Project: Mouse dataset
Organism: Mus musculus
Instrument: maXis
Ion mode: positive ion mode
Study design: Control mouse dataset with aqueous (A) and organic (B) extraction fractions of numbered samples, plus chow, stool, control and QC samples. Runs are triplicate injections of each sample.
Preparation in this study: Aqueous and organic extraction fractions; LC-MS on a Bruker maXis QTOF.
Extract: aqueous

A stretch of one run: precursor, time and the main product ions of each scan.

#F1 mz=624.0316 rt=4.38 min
Mass	rel. int.
331.9540	19
393.9700	29
413.9771	22
455.9855	25
475.9946	31
477.9879	45
540.0051	124
558.0143	39
622.0291	1000
624.0299	26

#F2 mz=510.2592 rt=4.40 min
Mass	rel. int.
129.1012	1000
130.1023	152
171.0770	112
213.0855	186
215.1374	162
216.1359	116
226.1178	187
240.1344	172
244.1293	157
274.2082	117

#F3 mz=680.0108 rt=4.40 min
Mass	rel. int.
129.1016	1000
198.1236	150
213.0872	168
216.1298	152
226.1196	166
227.1070	152
240.1340	198
244.1305	188
622.0318	432
680.0134	190

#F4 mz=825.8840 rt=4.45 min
Mass	rel. int.
120.0773	275
129.1007	859
136.0751	214
213.0876	190
226.1176	230
232.1630	310
244.1314	257
263.1014	188
581.2858	198
825.8898	1000

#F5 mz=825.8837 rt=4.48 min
Mass	rel. int.
120.0794	230
129.1016	1000
226.1189	457
244.1284	419
339.1673	254
347.1910	252
350.1599	249
515.2308	236
530.1953	300
825.8906	662

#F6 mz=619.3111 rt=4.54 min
Mass	rel. int.
393.9699	179
413.9769	165
415.9715	144
455.9880	150
457.9799	123
475.9958	178
477.9899	374
540.0052	1000
541.0085	107
558.0160	319

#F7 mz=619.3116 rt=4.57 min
Mass	rel. int.
331.9522	131
351.9655	102
393.9712	178
413.9763	151
415.9696	151
455.9855	192
475.9920	156
477.9896	510
540.0047	1000
558.0159	314

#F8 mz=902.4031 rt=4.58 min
Mass	rel. int.
120.0798	273
196.1435	357
197.1290	683
214.1548	1000
242.1487	649
277.1189	369
389.2192	332
500.2431	236
518.2620	327
902.4030	412

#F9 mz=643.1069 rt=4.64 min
Mass	rel. int.
120.0809	534
129.0999	513
185.0479	518
229.0797	710
245.0818	508
358.1251	1000
359.1191	544
467.9609	679
478.2259	513
565.2338	549

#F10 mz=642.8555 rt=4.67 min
Mass	rel. int.
115.0886	697
129.1006	1000
136.0741	479
175.1155	611
200.1396	440
215.1357	461
235.1056	432
299.1673	444
327.1245	432
596.2692	479

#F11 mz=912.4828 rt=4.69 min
Mass	rel. int.
155.0841	254
230.1119	281
373.1605	289
397.2219	310
420.9525	266
487.2278	231
622.0324	254
737.3914	251
766.3569	278
912.4847	1000

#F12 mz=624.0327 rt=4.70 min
Mass	rel. int.
393.9703	28
415.9710	24
455.9872	24
475.9925	31
477.9883	49
540.0063	132
541.0062	19
558.0144	53
622.0287	1000
624.0341	23

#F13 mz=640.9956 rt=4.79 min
Mass	rel. int.
110.0694	552
129.0999	1000
155.0767	1000
172.0735	464
312.1354	464
453.8289	443
468.5568	454
577.5480	459
582.6434	459
602.0192	510

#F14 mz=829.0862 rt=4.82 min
Mass	rel. int.
150.0562	495
173.1274	608
223.1575	483
251.1497	1000
260.1039	954
261.0909	586
278.1169	594
529.2401	920
530.2460	423
740.3731	412

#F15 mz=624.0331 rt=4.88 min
Mass	rel. int.
393.9706	34
413.9754	31
415.9693	28
455.9857	28
475.9935	37
477.9871	46
540.0059	138
558.0177	52
622.0291	1000
624.0316	36

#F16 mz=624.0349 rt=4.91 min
Mass	rel. int.
393.9683	24
413.9763	24
455.9847	28
475.9932	38
477.9886	43
540.0046	134
541.0055	19
558.0143	38
622.0289	1000
624.0319	27

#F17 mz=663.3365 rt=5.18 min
Mass	rel. int.
110.0704	329
181.0565	214
185.0967	220
187.0705	218
187.1030	214
326.1696	237
374.1791	205
381.2513	203
602.0119	270
622.0231	1000

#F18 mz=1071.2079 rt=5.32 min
Mass	rel. int.
129.1023	722
215.1422	551
260.1068	1000
282.1057	291
344.1782	251
373.1824	335
401.1671	316
412.1467	247
717.4211	268
945.5256	279

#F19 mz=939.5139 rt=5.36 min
Mass	rel. int.
104.0536	301
129.1006	792
136.0761	283
187.1440	471
215.1390	636
243.0801	303
260.1051	1000
300.1196	315
344.1784	286
373.1884	366

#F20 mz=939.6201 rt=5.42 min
Mass	rel. int.
104.0504	248
129.1019	885
186.1243	265
215.1379	516
243.1334	275
260.1053	1000
373.1874	264
525.9821	254
797.4811	272
890.8884	254

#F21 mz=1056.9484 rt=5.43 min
Mass	rel. int.
120.0811	387
129.1006	730
187.1423	354
201.1245	442
215.1368	350
243.1301	347
243.1527	327
260.1065	1000
665.8719	305
903.5293	305

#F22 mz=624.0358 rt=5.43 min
Mass	rel. int.
393.9687	22
415.9718	30
455.9869	28
475.9896	39
477.9886	51
540.0035	123
541.0074	20
558.0128	53
622.0281	1000
624.0339	27

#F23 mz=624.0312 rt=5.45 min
Mass	rel. int.
393.9706	26
413.9774	19
455.9848	30
475.9938	26
477.9885	44
540.0053	128
541.0082	21
558.0151	44
622.0284	1000
624.0315	25

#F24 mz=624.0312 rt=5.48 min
Mass	rel. int.
393.9703	33
413.9775	25
455.9881	34
475.9917	30
477.9888	70
540.0057	121
541.0068	21
558.0165	43
622.0291	1000
624.0320	25

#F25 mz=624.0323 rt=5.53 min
Mass	rel. int.
393.9717	30
413.9760	23
455.9856	27
475.9919	33
477.9871	51
540.0040	117
541.0035	24
558.0170	43
622.0283	1000
624.0342	29

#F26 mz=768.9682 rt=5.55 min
Mass	rel. int.
129.1009	1000
187.1435	571
201.1243	343
240.1327	305
243.1344	293
260.1049	683
304.1103	292
604.3830	498
732.9532	468
733.4553	373

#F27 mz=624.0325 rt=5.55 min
Mass	rel. int.
393.9690	33
413.9769	17
415.9684	19
455.9895	17
475.9926	26
477.9877	55
540.0054	115
558.0190	41
622.0288	1000
624.0337	25

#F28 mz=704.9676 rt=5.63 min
Mass	rel. int.
104.0548	266
110.0700	348
129.1010	1000
187.1444	409
201.1194	258
215.1423	261
260.1039	447
369.6942	299
373.1895	229
644.0068	381

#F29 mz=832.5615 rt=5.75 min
Mass	rel. int.
120.0794	596
129.0641	385
129.1014	1000
187.1408	303
201.1182	290
226.1154	232
240.0977	292
329.1444	259
701.7033	244
792.4153	244

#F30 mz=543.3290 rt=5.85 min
Mass	rel. int.
141.0609	164
156.0697	154
217.1605	151
295.9103	151
344.3171	154
371.9228	149
372.9327	156
505.0092	154
541.3116	177
543.3256	1000
